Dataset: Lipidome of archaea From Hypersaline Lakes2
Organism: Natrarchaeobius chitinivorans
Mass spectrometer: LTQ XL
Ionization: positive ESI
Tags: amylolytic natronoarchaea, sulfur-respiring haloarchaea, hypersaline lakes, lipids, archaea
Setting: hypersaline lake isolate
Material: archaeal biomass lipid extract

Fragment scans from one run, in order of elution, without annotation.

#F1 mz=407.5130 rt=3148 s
# peak_mz	Abundance
360.380	999
361.400	225
362.392	39

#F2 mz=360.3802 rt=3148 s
# peak_mz	Abundance
305.070	348
330.569	94
343.157	395
353.370	999

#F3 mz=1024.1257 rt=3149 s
# peak_mz	Abundance
685.574	360
781.716	272
829.896	225
876.717	444
890.968	180
928.494	172
931.139	482
937.464	723
944.002	222
958.002	407
962.714	444
977.572	270
979.122	690
984.657	607
985.409	322
986.515	698
988.299	461
989.811	285
991.685	350
992.533	573
993.806	541
994.770	445
995.866	534
1003.848	251
1005.752	999
1006.587	384
1016.976	253
1021.934	673

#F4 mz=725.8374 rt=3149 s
# peak_mz	Abundance
221.059	180
229.763	113
251.764	212
265.223	131
273.705	148
282.306	69
309.314	107
326.325	74
341.362	135
353.332	82
378.009	185
385.355	149
399.707	101
421.805	78
494.004	75
552.546	120
576.039	71
582.713	77
591.160	634
592.135	134
651.322	92
673.299	264
694.170	95
695.234	192
706.799	91
708.559	111
716.230	291
717.224	999

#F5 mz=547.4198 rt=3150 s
# peak_mz	Abundance
133.137	999
175.137	148
177.089	915
219.255	117
221.114	398
222.133	44
223.262	73
265.144	372
267.260	77
283.213	144
309.325	394
310.317	73
311.234	52
327.272	148
353.288	429
354.333	58
371.229	109
397.309	234
398.216	41
415.329	185
441.334	192
459.392	606
460.475	123
485.437	52
503.412	594
504.516	106
529.288	258
530.497	48

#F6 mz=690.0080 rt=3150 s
# peak_mz	Abundance
177.171	87
221.156	124
265.260	78
273.903	174
309.287	59
313.308	101
317.778	65
319.851	94
341.713	77
385.836	100
407.827	83
560.670	56
569.046	385
570.136	87
637.227	195
638.216	64
659.057	81
659.659	85
670.221	70
671.357	186
672.331	236
673.112	145
679.011	235
679.779	345
681.030	999
681.750	390
682.546	57
687.711	83

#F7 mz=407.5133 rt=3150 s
# peak_mz	Abundance
360.405	999
389.084	10

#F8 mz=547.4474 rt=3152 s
# peak_mz	Abundance
131.080	64
133.162	999
175.160	137
177.092	892
178.139	52
219.244	103
221.130	462
223.214	90
265.252	442
266.320	58
267.200	76
309.274	536
327.288	125
353.213	386
354.329	54
371.351	165
397.221	304
398.317	61
415.370	179
441.387	252
442.375	54
459.423	610
460.527	128
485.389	68
503.323	634
504.464	168
529.326	240
530.391	69

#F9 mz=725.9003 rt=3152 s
# peak_mz	Abundance
177.110	171
221.216	203
229.821	201
251.790	201
265.286	113
295.861	178
309.303	92
317.701	100
333.945	106
341.375	126
353.305	92
355.844	133
377.979	208
385.277	220
399.717	144
421.890	106
582.244	108
590.985	629
591.644	325
672.901	88
673.532	141
694.917	115
695.643	130
696.527	98
708.579	143
715.945	461
716.601	190
717.238	999

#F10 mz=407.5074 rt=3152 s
# peak_mz	Abundance
360.439	999
361.408	222
362.379	34

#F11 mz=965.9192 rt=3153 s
# peak_mz	Abundance
349.232	108
431.472	96
565.894	96
579.977	63
581.361	151
629.946	78
655.605	92
663.568	68
677.896	96
735.096	72
751.342	71
782.275	72
891.794	110
916.141	171
918.066	76
919.968	193
920.763	82
929.386	134
935.217	999
936.221	72
937.177	81
941.547	199
942.411	90
945.624	280
946.800	114
947.706	404
948.358	226
963.704	269

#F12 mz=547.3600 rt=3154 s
# peak_mz	Abundance
133.107	999
175.107	109
177.132	848
178.218	56
219.180	79
221.163	464
223.272	81
265.173	441
266.307	46
267.285	83
283.325	118
309.201	450
327.271	127
353.302	404
354.208	55
371.372	87
397.241	286
415.460	187
416.438	63
441.423	237
442.403	71
459.304	611
460.474	140
485.344	61
503.334	629
504.293	145
529.280	250
530.295	47

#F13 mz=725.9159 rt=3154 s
# peak_mz	Abundance
177.171	169
199.174	78
221.194	217
251.770	190
265.159	101
295.929	119
309.228	100
317.995	93
341.419	138
353.365	110
355.904	216
376.978	77
377.984	166
385.350	128
399.854	154
421.877	81
508.491	80
591.140	874
592.243	77
664.174	104
673.229	309
694.394	77
695.316	177
696.470	135
707.577	130
708.503	160
716.263	796
717.251	999

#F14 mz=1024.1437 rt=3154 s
# peak_mz	Abundance
685.692	469
693.554	130
731.212	125
748.594	128
827.957	122
839.156	115
885.745	197
929.935	234
931.487	121
935.392	114
936.719	362
937.556	759
961.839	124
984.581	317
985.431	416
986.499	999
988.800	609
991.843	472
992.845	624
993.580	757
1004.884	117
1005.741	147
1006.789	185
1009.785	178
1012.513	126
1015.996	190
1016.964	139
1022.162	512

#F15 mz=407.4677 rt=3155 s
# peak_mz	Abundance
360.364	999
361.418	255
391.367	11

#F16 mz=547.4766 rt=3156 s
# peak_mz	Abundance
133.086	999
175.188	133
177.087	844
178.188	54
219.228	86
221.148	433
222.267	59
223.266	75
239.223	57
265.203	391
266.286	54
267.324	57
283.310	141
309.235	466
310.331	54
327.227	143
353.193	372
371.355	111
397.296	237
415.341	139
441.317	247
459.321	631
460.413	103
485.349	67
503.336	607
504.394	164
529.271	275
530.422	61

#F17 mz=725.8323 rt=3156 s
# peak_mz	Abundance
177.118	127
221.207	182
229.840	188
251.814	154
265.213	151
273.879	227
295.342	129
309.330	115
326.328	91
334.013	90
341.107	165
353.255	113
355.764	119
377.967	202
385.351	137
399.784	122
421.857	131
582.229	105
590.987	626
591.800	398
672.289	89
673.263	234
695.199	132
696.355	107
708.399	169
709.291	90
716.267	942
717.237	999

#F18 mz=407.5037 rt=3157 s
# peak_mz	Abundance
360.424	999
361.429	238
362.380	32
405.850	19

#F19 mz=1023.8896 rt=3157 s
# peak_mz	Abundance
528.597	183
685.509	254
748.763	179
829.095	235
916.382	238
929.949	220
934.597	226
936.020	370
937.073	234
955.303	171
958.752	294
966.820	151
975.685	126
976.620	287
984.695	380
985.757	624
986.399	152
991.901	806
992.962	999
993.883	297
995.922	136
1003.484	445
1005.218	186
1005.888	401
1007.464	161
1011.347	189
1012.471	444
1021.626	318

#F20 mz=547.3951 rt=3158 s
# peak_mz	Abundance
131.141	66
134.159	55
175.087	110
177.142	999
219.092	73
221.161	513
223.263	95
239.131	54
265.110	460
267.203	74
283.267	154
309.234	462
310.178	65
311.239	82
327.311	184
353.289	474
354.348	68
371.368	123
397.290	261
415.323	204
441.234	287
459.340	702
460.405	109
485.428	95
503.468	763
504.501	147
529.382	317
530.338	85

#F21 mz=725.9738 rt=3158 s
# peak_mz	Abundance
177.158	126
221.162	150
229.817	97
251.770	105
265.259	116
273.743	159
282.269	79
309.272	105
317.707	75
333.868	60
341.400	63
353.161	86
356.045	111
377.972	112
383.924	76
385.302	111
399.944	105
493.939	61
515.612	71
582.370	62
590.906	410
591.622	238
673.237	153
694.995	93
707.754	74
715.951	534
716.909	999
717.788	197

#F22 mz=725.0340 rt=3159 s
# peak_mz	Abundance
221.193	217
251.884	234
265.199	106
282.284	82
309.298	106
317.792	100
333.896	105
339.259	103
341.417	162
353.402	116
354.991	87
356.008	198
377.912	208
383.333	80
385.429	124
399.728	147
421.997	78
515.568	90
538.112	89
591.177	999
592.078	117
663.816	78
673.105	256
694.835	197
696.533	85
708.288	181
716.241	533
717.213	284

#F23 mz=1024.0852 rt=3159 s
# peak_mz	Abundance
235.225	137
451.470	138
529.589	137
812.089	247
830.011	148
931.389	172
935.595	252
950.221	130
954.288	212
955.370	220
959.029	157
978.228	293
983.356	143
984.689	616
985.503	284
986.503	963
987.737	143
988.478	234
991.833	733
992.678	475
993.784	999
995.166	301
1000.428	240
1005.570	450
1012.262	243
1012.967	211
1014.194	130
1021.849	506

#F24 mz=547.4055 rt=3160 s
# peak_mz	Abundance
131.155	62
133.086	999
134.083	71
175.137	129
177.166	805
178.165	70
219.206	66
221.261	470
239.246	61
265.168	419
267.260	64
283.198	103
309.171	497
310.304	61
327.196	147
353.267	386
354.343	61
371.385	140
397.348	237
398.336	49
415.474	206
441.370	218
459.274	666
460.461	115
485.367	88
503.412	614
504.315	112
529.300	221

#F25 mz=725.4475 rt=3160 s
# peak_mz	Abundance
177.206	182
207.765	99
221.281	279
229.798	266
251.974	298
265.195	206
295.734	150
309.177	170
339.416	164
341.358	158
353.259	109
355.063	112
356.028	182
376.795	117
385.405	131
399.689	143
537.969	95
591.114	999
592.090	197
672.120	121
673.043	157
694.496	215
695.642	154
707.063	115
708.368	146
715.890	704
716.900	918
717.928	122

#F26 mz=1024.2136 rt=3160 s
# peak_mz	Abundance
685.600	137
709.206	96
823.709	118
886.673	105
925.792	105
930.008	149
931.497	602
935.741	137
937.677	216
958.967	117
960.747	158
977.002	244
979.152	617
985.043	583
985.836	518
986.503	890
989.446	190
992.056	103
993.417	999
994.638	189
995.711	303
1002.529	140
1005.036	98
1005.930	179
1007.833	140
1009.080	135
1010.925	145
1021.613	253

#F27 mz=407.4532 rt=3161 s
# peak_mz	Abundance
360.411	999
361.400	235
362.333	33

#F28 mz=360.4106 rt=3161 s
# peak_mz	Abundance
299.273	774
300.033	177
317.371	999
358.377	337

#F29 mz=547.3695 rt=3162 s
# peak_mz	Abundance
134.113	63
161.109	65
175.133	138
177.209	999
219.202	95
221.113	462
223.264	93
265.117	450
266.214	56
267.224	56
283.256	126
309.242	521
310.306	65
311.347	46
327.388	153
353.268	484
354.338	65
371.316	133
397.369	294
415.327	228
441.247	268
459.385	770
460.341	103
485.338	74
503.477	688
504.501	172
529.345	234
530.349	70

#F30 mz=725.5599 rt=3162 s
# peak_mz	Abundance
177.152	159
221.222	222
229.783	201
265.197	172
273.723	185
295.762	163
309.292	119
339.387	126
353.290	99
355.862	125
376.954	110
378.053	117
383.216	103
399.724	112
516.152	116
538.035	99
582.530	89
591.150	999
592.157	123
672.241	176
673.265	183
694.221	223
695.285	155
696.341	120
707.745	114
716.049	910
716.856	747
717.830	181

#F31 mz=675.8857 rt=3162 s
# peak_mz	Abundance
177.202	68
221.166	69
251.812	80
285.319	69
291.159	49
295.841	55
305.802	60
327.739	73
329.292	52
349.978	81
371.701	58
394.021	41
397.366	34
493.774	39
503.824	35
560.676	34
569.093	293
570.069	68
623.276	120
645.294	83
656.494	49
657.728	57
658.610	74
659.490	33
665.846	59
667.180	999
668.393	46
673.443	38

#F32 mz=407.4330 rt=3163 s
# peak_mz	Abundance
360.301	999
361.365	269
362.444	44

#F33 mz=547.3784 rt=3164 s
# peak_mz	Abundance
131.175	99
133.114	999
134.151	59
175.134	116
177.118	934
219.114	69
221.046	414
223.179	84
265.124	386
266.166	55
267.260	85
283.310	138
309.274	432
310.313	56
327.325	158
353.275	380
354.353	54
371.250	113
397.314	258
415.332	156
441.379	245
442.387	68
459.391	584
460.427	103
485.357	80
503.383	619
504.484	123
529.377	289

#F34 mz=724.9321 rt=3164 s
# peak_mz	Abundance
177.185	236
221.225	267
229.814	155
251.849	203
265.260	209
295.872	177
309.197	145
341.373	125
353.347	139
355.179	135
356.008	120
376.998	194
377.787	139
398.922	142
399.885	134
515.854	120
591.154	997
592.137	192
663.711	119
672.078	150
672.998	215
694.080	153
694.727	215
695.609	155
707.350	117
708.296	137
716.130	999
717.036	115

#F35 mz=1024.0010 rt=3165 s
# peak_mz	Abundance
685.673	269
748.567	99
849.223	118
926.171	104
927.774	107
930.267	144
931.555	232
932.418	88
933.286	127
936.024	163
937.473	235
958.963	366
978.177	90
979.563	93
981.382	89
984.918	999
985.982	611
986.894	501
988.493	183
989.758	90
991.945	452
993.162	604
994.888	174
1002.362	110
1004.727	125
1005.764	202
1011.427	104
1021.809	180

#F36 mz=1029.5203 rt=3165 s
# peak_mz	Abundance
601.458	94
814.630	96
903.523	102
916.843	184
929.671	98
931.694	88
932.621	180
933.465	102
935.791	154
936.754	174
941.228	88
949.995	113
987.305	88
987.934	999
991.930	265
992.860	119
993.996	102
998.213	262
998.923	107
1006.321	245
1007.855	124
1010.004	92
1011.075	164
1013.014	410
1013.762	111
1015.703	155
1021.982	262
1027.368	384

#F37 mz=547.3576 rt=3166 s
# peak_mz	Abundance
133.083	999
175.209	110
177.181	765
178.198	62
219.103	93
221.218	410
223.242	75
239.239	57
265.167	376
283.250	127
309.231	453
310.244	72
311.346	80
327.219	154
353.304	397
371.260	113
397.279	222
398.243	46
415.317	151
441.358	197
442.440	50
459.341	623
460.460	140
485.363	98
503.292	592
504.400	151
529.345	201
530.415	54

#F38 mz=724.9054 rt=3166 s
# peak_mz	Abundance
177.186	236
221.247	254
229.776	202
265.181	166
273.791	164
309.264	152
317.697	90
339.416	211
341.404	92
353.274	114
354.722	102
355.669	127
376.844	190
378.104	107
383.722	121
397.257	90
399.664	86
591.142	999
592.249	177
672.221	220
673.215	179
694.252	325
695.436	171
696.528	130
707.342	152
708.426	135
716.066	973
716.800	396

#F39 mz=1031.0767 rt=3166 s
# peak_mz	Abundance
368.376	72
406.377	108
715.721	86
746.235	90
900.850	152
909.774	86
923.577	70
933.819	69
938.455	71
942.198	98
943.126	143
969.023	84
984.867	409
989.612	274
992.104	326
994.057	199
994.802	137
996.025	71
998.987	374
1007.533	320
1011.411	190
1012.170	75
1013.188	93
1017.558	107
1018.244	82
1023.554	71
1027.299	109
1028.675	999

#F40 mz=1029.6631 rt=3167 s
# peak_mz	Abundance
562.940	66
835.084	73
874.625	68
914.231	118
921.765	103
933.703	122
936.911	107
939.094	152
942.963	129
945.265	73
956.280	84
964.891	80
968.818	102
983.300	417
984.105	145
988.034	655
991.931	76
992.803	204
997.805	572
998.655	242
1006.384	232
1008.304	92
1009.667	80
1014.100	98
1015.294	140
1021.376	60
1022.485	238
1027.510	999

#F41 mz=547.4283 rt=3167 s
# peak_mz	Abundance
131.159	54
133.154	999
175.076	128
177.156	844
178.132	58
219.256	83
221.152	466
223.151	86
265.201	459
267.284	116
283.187	131
309.237	445
310.296	60
311.350	51
327.258	190
353.204	386
354.255	78
371.313	131
397.300	330
415.386	186
441.356	257
459.380	658
460.489	134
485.394	77
503.444	679
504.415	147
529.350	285
530.400	61

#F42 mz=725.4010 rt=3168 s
# peak_mz	Abundance
177.151	107
221.201	147
229.800	108
251.889	117
265.262	88
273.808	71
295.677	93
309.295	82
317.823	57
339.403	63
354.720	65
376.994	105
383.377	64
398.926	59
515.607	57
582.850	60
591.158	559
592.068	72
662.824	51
672.214	109
672.980	57
694.300	105
695.269	59
696.550	51
707.243	65
708.071	64
716.231	999
717.228	254

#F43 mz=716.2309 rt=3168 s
# peak_mz	Abundance
176.950	247
221.236	332
251.802	367
267.133	112
273.940	291
326.203	130
339.369	143
353.379	123
354.651	264
376.984	190
383.243	322
397.365	167
449.940	150
493.820	158
508.427	115
516.493	157
582.433	133
590.131	108
591.052	999
606.795	274
618.812	128
628.066	182
647.266	116
662.973	127
672.092	488
672.855	129
694.045	172
696.607	112

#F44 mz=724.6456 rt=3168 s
# peak_mz	Abundance
177.205	211
221.218	294
229.761	207
265.194	186
273.787	256
282.310	111
295.690	251
309.360	146
317.822	125
354.673	128
376.944	136
378.047	122
383.427	199
398.844	116
420.706	130
442.787	88
582.682	119
591.151	999
592.123	168
647.569	87
663.393	89
671.931	124
672.784	221
694.227	166
695.293	133
707.787	107
708.521	94
716.220	729

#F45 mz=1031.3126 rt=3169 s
# peak_mz	Abundance
368.455	385
897.429	371
926.000	314
935.622	343
939.533	257
966.876	311
968.179	244
975.497	270
978.741	242
984.624	999
985.333	351
989.832	320
991.687	766
992.925	358
994.221	717
1000.582	467
1001.246	302
1003.742	430
1007.142	431
1007.873	344
1011.042	276
1013.959	493
1015.847	357
1017.713	323
1021.164	242
1023.398	397
1027.084	578
1028.799	527

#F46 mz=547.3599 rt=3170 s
# peak_mz	Abundance
131.118	51
133.144	999
175.137	146
177.111	880
178.225	74
219.229	66
221.137	418
223.221	111
265.175	472
267.243	57
283.341	111
309.273	451
310.333	86
327.274	161
353.314	399
354.364	63
371.342	121
397.258	284
415.338	165
441.319	227
442.361	63
459.380	596
460.391	111
485.398	74
503.364	642
504.513	156
529.439	208
530.411	51

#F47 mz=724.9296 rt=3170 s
# peak_mz	Abundance
177.221	210
221.217	233
229.837	217
251.798	279
265.144	193
273.834	252
309.272	161
317.892	131
353.301	89
354.682	159
377.048	246
378.036	84
383.398	152
397.316	92
399.492	160
422.054	127
591.167	999
591.976	109
663.603	138
672.225	228
673.160	91
694.211	375
695.261	152
696.502	99
707.304	134
708.175	133
716.105	819
716.762	510

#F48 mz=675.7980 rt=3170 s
# peak_mz	Abundance
177.150	74
221.136	92
229.747	152
273.842	149
285.348	95
295.693	65
305.996	95
317.685	74
327.709	96
329.333	145
338.381	73
339.726	66
349.951	239
371.669	167
372.340	66
393.925	123
568.889	348
569.615	344
623.296	206
645.009	97
645.742	135
652.563	64
656.440	67
657.271	68
658.382	240
659.409	101
666.959	999
667.599	604

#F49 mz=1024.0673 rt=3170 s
# peak_mz	Abundance
265.261	222
579.471	223
671.538	139
685.633	282
686.530	231
828.682	224
892.736	265
917.630	158
927.500	156
932.654	143
935.804	392
937.605	281
961.408	222
976.015	294
979.288	463
983.016	249
985.019	756
986.019	345
986.643	673
988.716	262
991.595	178
992.544	739
993.606	999
996.492	175
1005.480	299
1016.753	142
1021.552	560
1022.353	158

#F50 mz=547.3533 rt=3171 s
# peak_mz	Abundance
131.094	62
133.092	999
134.156	63
175.178	145
177.201	909
219.137	85
221.147	463
265.227	411
266.334	56
283.251	108
309.196	478
310.244	69
311.317	69
327.212	143
353.253	339
354.270	60
371.392	121
397.414	231
415.323	194
441.301	259
442.404	65
459.287	579
460.452	117
485.346	64
503.305	652
504.373	162
529.345	241
530.371	56

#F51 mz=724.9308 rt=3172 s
# peak_mz	Abundance
177.150	173
221.207	164
265.273	116
282.252	60
295.850	163
309.279	74
353.210	111
355.074	113
376.819	144
377.754	103
383.295	121
399.149	74
421.051	104
442.957	74
494.059	60
515.650	74
590.878	581
591.652	344
649.934	66
672.193	147
673.145	73
694.090	127
694.766	121
696.096	81
706.901	75
707.716	123
716.230	999
717.296	97
